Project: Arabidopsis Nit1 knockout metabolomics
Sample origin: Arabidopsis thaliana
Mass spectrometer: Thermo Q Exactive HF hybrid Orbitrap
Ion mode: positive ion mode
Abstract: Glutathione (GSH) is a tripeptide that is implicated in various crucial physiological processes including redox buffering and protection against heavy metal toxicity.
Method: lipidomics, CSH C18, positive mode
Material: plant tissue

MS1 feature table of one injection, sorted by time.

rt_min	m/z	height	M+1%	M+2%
4.79	589.5199	4.6e5	28	-
4.79	778.5619	4.0e5	-	-
4.80	366.2644	9.9e5	-	-
4.80	769.4872	8.7e5	-	-
4.80	909.5391	8.3e5	77	47
4.80	171.1494	4.7e5	-	-
4.80	156.1134	8.8e5	-	-
4.80	219.0479	6.8e5	-	-
4.80	824.5805	4.0e5	-	-
4.80	212.0745	3.6e5	-	-
4.81	141.0006	3.9e6	8	6
4.81	787.5341	3.5e6	53	13
4.81	214.1016	1.2e6	-	-
4.81	773.5187	9.9e5	47	-
4.81	784.4892	7.8e5	42	-
4.81	797.5192	6.0e5	60	-
4.81	187.0579	4.8e5	-	-
4.81	964.6220	4.1e5	51	-
4.81	259.1479	4.1e5	-	-
4.81	660.4432	3.9e5	66	-
4.82	324.2174	3.6e6	-	-
4.82	700.5738	2.2e6	41	11
4.82	722.5557	1.4e6	50	-
4.82	216.0950	8.0e5	-	-
4.82	864.5890	7.3e5	47	-
4.82	247.1670	4.0e5	-	-
4.82	194.1215	3.6e5	-	-
4.82	748.5503	3.6e5	60	-
4.82	494.5670	3.5e5	-	-
4.82	301.1413	1.8e6	22	-
4.82	214.0779	1.5e6	-	-
4.82	159.0306	8.4e5	-	-
4.82	927.4899	7.7e5	86	45
4.82	724.4903	4.8e5	39	-
4.83	921.5702	3.6e5	56	-
4.83	413.2670	3.5e5	38	-
4.83	437.3464	3.4e5	-	-
4.84	411.3627	1.2e6	32	-
4.84	749.5181	8.0e5	44	-
4.85	883.5385	1.9e6	60	-
4.85	747.6089	1.5e6	-	-
4.85	744.5627	1.5e6	45	10
4.85	300.1450	1.0e6	-	-
4.85	767.4836	9.2e5	36	-
4.85	810.5643	5.2e5	45	-
4.85	405.7861	3.7e5	45	-
4.86	141.0006	3.3e6	-	-
4.86	160.0230	5.2e5	-	-
4.86	192.6391	4.5e5	-	-
4.86	129.1024	3.6e5	-	-
4.87	792.5576	1.4e6	-	-
4.87	913.5884	1.0e6	57	24
4.87	908.6325	9.9e5	47	-
4.87	436.3427	9.2e5	-	-
4.87	747.5081	6.6e5	-	-
4.88	850.5974	3.8e6	55	16
4.88	613.2667	2.1e6	36	9
4.88	891.5646	1.8e6	77	26
4.88	425.8020	1.3e6	45	-
4.88	869.5442	9.7e5	66	29
4.88	478.3901	5.1e5	-	-
4.88	416.3653	3.8e5	-	-
4.88	605.5185	3.4e5	47	-
4.88	604.4949	2.4e6	32	-
4.88	183.1354	5.6e5	-	-
4.88	209.0811	5.2e5	-	-
4.88	191.0707	4.4e5	-	-
4.88	368.2353	4.0e5	-	-
4.88	424.2977	3.9e5	-	-
4.88	923.5183	3.9e5	-	-
4.88	691.5113	3.9e5	17	-
4.88	632.5268	3.8e5	-	-
4.88	818.5685	3.7e5	43	-
4.88	609.4499	3.5e5	-	-
4.88	965.6017	3.4e5	56	-
4.89	880.5928	2.7e6	50	18
4.89	798.5928	2.7e6	20	-
4.89	920.5626	7.1e5	-	-
4.89	183.1406	3.4e5	-	-
4.90	603.5357	3.8e6	44	10
4.90	863.5658	1.3e6	55	20
4.90	359.3162	3.7e5	-	-
4.90	214.0337	3.3e5	-	-
4.90	200.0740	7.0e5	-	-
4.91	952.5908	2.0e6	42	-
4.91	131.1626	1.6e6	-	-
4.91	919.5597	1.3e6	-	-
4.91	786.5738	1.3e6	42	17
4.91	808.5497	1.2e6	47	-
4.91	793.5643	9.9e5	-	-
4.91	901.5486	9.3e5	67	-
4.91	242.1210	5.6e5	-	-
4.91	784.5487	5.5e5	54	-
4.91	191.6421	5.4e5	-	-
4.91	967.5771	5.1e5	-	-
4.91	765.6197	5.0e5	-	-
4.91	601.4259	4.4e5	-	-
4.91	793.4991	4.2e5	-	-
4.91	230.1405	3.6e5	-	-
4.91	787.4872	3.5e5	-	-
